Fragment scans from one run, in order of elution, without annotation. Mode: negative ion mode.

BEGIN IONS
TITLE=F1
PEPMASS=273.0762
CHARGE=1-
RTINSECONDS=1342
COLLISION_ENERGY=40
116.928 999
61.988 563
260.306 24
109.035 20
END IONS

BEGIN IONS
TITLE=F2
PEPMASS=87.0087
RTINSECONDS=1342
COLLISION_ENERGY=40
78.959 999
87.009 651
END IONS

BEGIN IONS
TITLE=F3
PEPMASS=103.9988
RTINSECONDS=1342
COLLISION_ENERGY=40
60.009 999
59.872 285
END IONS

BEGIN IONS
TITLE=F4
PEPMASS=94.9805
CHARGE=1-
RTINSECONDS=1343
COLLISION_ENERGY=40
77.970 999
78.959 60
89.296 25
79.673 20
84.015 18
64.174 18
88.574 17
END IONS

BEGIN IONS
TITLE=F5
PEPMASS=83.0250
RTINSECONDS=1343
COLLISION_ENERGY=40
83.025 999
55.019 57
END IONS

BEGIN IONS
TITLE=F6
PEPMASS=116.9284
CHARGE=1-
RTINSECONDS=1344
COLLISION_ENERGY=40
100.926 999
90.837 21
93.719 20
98.692 19
END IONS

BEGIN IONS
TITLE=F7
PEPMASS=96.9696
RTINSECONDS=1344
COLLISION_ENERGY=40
78.959 999
78.967 215
96.969 177
76.970 16
69.035 14
END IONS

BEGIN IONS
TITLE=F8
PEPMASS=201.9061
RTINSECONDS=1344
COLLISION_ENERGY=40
116.928 999
99.926 36
61.988 32
163.986 26
189.919 25
126.034 25
56.927 19
END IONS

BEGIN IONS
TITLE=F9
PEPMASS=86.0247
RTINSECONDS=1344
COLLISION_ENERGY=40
86.024 999
57.575 413
END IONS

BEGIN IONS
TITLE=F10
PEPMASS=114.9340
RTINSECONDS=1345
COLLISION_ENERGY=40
114.934 999
97.931 241
71.050 202
71.014 40
90.043 29
END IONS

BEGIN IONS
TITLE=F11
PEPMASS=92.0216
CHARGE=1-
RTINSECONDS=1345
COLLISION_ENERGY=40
75.990 999
74.991 265
75.994 163
92.020 137
60.966 68
59.967 53
65.014 38
73.092 23
END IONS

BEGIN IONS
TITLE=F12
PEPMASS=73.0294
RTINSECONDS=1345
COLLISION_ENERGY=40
73.029 999
72.993 11
END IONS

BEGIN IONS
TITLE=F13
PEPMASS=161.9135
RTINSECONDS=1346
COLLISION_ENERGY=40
115.921 999
161.914 149
61.988 29
116.921 14
144.891 13
99.925 11
END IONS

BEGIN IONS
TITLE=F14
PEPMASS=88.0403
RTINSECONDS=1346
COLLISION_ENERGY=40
88.040 999
73.420 143
END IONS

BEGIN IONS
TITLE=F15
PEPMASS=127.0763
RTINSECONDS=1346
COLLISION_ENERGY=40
127.076 999
83.050 165
END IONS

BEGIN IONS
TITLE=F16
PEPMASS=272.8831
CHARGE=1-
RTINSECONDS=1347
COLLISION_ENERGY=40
116.929 999
61.988 315
272.883 228
99.926 43
232.100 37
250.100 22
167.966 22
121.029 20
201.978 20
70.087 20
END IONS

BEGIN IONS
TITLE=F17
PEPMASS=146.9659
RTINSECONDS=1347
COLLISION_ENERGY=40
61.988 999
96.826 34
142.467 33
71.525 30
68.763 29
END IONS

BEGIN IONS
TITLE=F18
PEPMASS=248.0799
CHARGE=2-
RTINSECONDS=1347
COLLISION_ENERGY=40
248.080 999
184.002 731
184.504 95
79.957 48
205.110 41
176.994 41
194.206 38
62.964 38
112.381 38
135.917 37
53.749 34
191.010 34
258.328 34
216.267 34
220.631 34
END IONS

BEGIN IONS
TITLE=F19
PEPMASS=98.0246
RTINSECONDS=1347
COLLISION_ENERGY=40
98.025 999
55.842 26
50.026 22
70.322 21
61.382 20
END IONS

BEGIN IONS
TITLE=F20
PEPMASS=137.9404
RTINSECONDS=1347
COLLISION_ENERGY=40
108.022 999
111.937 149
137.940 80
92.027 23
91.019 22
80.026 22
END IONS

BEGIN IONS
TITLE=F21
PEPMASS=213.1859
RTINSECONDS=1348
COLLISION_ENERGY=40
213.186 999
194.855 46
102.053 43
END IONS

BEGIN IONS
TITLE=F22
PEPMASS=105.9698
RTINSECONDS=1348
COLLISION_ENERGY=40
78.959 999
59.996 192
65.014 73
105.970 67
64.019 62
END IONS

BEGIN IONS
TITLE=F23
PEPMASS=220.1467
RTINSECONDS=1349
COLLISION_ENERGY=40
220.147 999
205.123 294
148.053 70
134.069 11
55.036 11
55.044 10
END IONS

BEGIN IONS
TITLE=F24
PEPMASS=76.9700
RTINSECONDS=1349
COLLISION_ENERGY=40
76.970 999
59.985 91
59.967 21
61.964 12
69.925 8
END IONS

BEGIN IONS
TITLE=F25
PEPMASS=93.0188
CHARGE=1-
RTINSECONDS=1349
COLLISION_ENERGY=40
74.991 999
76.988 665
73.011 414
65.040 298
END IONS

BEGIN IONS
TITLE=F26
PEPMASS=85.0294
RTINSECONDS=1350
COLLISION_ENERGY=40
85.029 999
53.767 43
END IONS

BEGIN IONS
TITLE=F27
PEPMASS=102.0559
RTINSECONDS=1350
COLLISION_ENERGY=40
102.056 999
73.029 665
61.988 450
END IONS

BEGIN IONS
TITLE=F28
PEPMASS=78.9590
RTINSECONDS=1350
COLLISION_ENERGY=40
78.959 999
78.919 101
79.030 15
END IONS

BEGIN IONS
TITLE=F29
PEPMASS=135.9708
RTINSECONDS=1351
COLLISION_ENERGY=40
109.942 999
135.971 208
80.965 36
108.022 32
END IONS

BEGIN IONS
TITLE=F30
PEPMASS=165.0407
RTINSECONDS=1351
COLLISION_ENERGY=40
149.009 999
121.029 319
79.957 266
165.041 228
74.991 91
147.893 48
91.022 34
93.034 28
93.001 25
150.032 24
80.965 19
137.141 12
END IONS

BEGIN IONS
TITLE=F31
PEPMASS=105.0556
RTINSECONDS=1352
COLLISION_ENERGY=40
59.014 999
61.029 353
78.959 244
64.019 200
END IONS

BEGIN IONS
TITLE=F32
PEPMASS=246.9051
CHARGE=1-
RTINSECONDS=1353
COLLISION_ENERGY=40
246.905 999
202.114 31
79.957 26
END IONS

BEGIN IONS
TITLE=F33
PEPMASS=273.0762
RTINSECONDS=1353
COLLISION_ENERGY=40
116.928 999
61.988 579
183.573 23
197.635 23
79.710 21
140.572 20
END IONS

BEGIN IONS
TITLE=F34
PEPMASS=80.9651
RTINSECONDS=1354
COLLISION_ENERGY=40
80.965 999
78.959 668
62.964 44
END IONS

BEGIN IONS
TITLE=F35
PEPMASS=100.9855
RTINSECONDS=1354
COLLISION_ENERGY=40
57.034 999
56.996 763
72.934 714
END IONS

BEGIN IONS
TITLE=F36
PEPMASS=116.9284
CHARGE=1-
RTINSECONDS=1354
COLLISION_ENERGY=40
100.926 999
61.988 33
73.078 21
82.319 20
66.395 20
100.722 20
END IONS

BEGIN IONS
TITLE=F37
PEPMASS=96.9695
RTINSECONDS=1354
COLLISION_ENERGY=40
78.959 999
78.967 234
96.969 185
76.970 24
69.034 12
END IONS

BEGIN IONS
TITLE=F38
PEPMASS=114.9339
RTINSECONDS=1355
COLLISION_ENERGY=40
114.934 999
71.050 237
97.931 182
71.014 51
82.988 30
END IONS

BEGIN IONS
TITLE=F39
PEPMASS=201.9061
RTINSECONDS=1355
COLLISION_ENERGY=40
116.928 999
108.125 25
99.926 25
155.887 24
102.036 22
END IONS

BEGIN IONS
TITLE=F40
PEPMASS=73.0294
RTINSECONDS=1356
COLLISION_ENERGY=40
73.029 999
71.014 8
END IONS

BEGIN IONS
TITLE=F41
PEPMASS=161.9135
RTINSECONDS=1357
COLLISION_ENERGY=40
115.921 999
161.914 171
61.988 36
144.891 20
99.926 14
END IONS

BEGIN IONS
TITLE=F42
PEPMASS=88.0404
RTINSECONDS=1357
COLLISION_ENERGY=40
88.040 999
62.679 184
68.274 177
58.461 150
END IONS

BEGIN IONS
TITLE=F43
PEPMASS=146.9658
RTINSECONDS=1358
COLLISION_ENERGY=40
61.988 999
73.995 28
68.945 23
END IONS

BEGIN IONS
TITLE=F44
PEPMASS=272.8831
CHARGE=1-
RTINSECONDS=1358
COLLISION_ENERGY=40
116.928 999
61.988 345
272.883 241
236.861 41
234.016 29
99.924 26
254.872 25
160.803 24
86.892 21
263.883 19
END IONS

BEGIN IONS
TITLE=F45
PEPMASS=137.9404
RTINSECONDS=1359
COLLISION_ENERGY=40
108.022 999
111.937 144
137.940 70
91.019 34
92.027 20
115.920 14
END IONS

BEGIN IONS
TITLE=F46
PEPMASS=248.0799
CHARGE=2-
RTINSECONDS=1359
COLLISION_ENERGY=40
248.080 999
184.002 953
184.504 186
176.994 124
79.957 56
127.301 44
125.616 43
455.448 42
116.344 42
252.092 39
104.776 37
73.064 37
50.564 37
75.328 34
END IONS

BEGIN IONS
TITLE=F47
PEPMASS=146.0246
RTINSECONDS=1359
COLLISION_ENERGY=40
146.025 999
61.988 329
END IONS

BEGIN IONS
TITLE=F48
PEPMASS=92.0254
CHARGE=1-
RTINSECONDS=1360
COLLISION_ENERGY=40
75.990 999
74.991 273
75.994 140
60.966 65
59.967 60
65.014 26
85.999 20
END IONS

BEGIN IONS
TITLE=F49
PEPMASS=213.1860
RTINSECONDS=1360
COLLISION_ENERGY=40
213.186 999
108.090 48
62.917 35
END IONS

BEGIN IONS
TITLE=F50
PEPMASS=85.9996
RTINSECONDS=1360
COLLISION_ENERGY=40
86.000 999
86.025 288
86.061 183
86.033 140
85.961 88
END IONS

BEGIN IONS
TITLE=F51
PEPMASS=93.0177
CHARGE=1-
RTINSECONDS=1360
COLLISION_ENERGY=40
74.991 999
76.988 698
73.011 463
65.040 285
END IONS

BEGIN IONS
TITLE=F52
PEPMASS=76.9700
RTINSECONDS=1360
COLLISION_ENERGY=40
76.970 999
59.985 77
59.967 23
61.964 12
END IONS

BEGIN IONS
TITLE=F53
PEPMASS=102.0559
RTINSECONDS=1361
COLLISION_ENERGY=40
102.056 999
61.988 706
73.029 410
END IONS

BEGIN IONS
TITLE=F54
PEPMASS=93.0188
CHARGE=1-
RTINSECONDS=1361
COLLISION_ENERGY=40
74.991 999
76.988 549
73.012 469
65.039 274
END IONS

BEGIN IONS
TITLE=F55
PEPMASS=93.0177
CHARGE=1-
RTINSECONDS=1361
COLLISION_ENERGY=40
74.991 999
76.988 609
73.012 363
65.039 291
END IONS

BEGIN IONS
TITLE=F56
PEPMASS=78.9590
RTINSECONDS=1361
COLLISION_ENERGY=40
78.959 999
63.096 9
END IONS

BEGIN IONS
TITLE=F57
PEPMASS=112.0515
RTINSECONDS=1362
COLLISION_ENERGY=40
112.052 999
68.996 651
END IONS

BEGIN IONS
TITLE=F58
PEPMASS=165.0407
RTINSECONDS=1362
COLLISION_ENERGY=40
149.009 999
79.957 424
121.029 395
165.041 241
74.991 97
93.001 38
91.022 33
150.032 28
93.034 28
80.965 27
147.893 25
137.025 20
150.009 19
73.042 16
148.150 14
121.066 11
END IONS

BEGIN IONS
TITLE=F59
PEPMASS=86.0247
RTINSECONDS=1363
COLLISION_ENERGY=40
86.025 999
58.029 470
END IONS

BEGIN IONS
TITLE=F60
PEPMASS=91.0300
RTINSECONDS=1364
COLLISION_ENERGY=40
74.991 999
59.967 61
END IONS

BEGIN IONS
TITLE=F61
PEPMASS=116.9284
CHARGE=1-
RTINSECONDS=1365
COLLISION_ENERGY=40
100.926 999
62.285 31
52.159 23
61.988 21
END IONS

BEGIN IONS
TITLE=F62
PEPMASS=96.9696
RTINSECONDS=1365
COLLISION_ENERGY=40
78.959 999
78.967 232
96.970 175
76.970 12
94.980 11
69.034 11
60.993 11
END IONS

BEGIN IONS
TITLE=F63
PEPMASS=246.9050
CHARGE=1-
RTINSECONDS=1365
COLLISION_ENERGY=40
246.905 999
230.367 63
75.527 30
76.183 28
119.759 28
57.496 24
END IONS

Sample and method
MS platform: Thermo Q Exactive HF-X Orbitrap
Method: data-dependent MS/MS, negative mode
Run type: pooled QC
Sample: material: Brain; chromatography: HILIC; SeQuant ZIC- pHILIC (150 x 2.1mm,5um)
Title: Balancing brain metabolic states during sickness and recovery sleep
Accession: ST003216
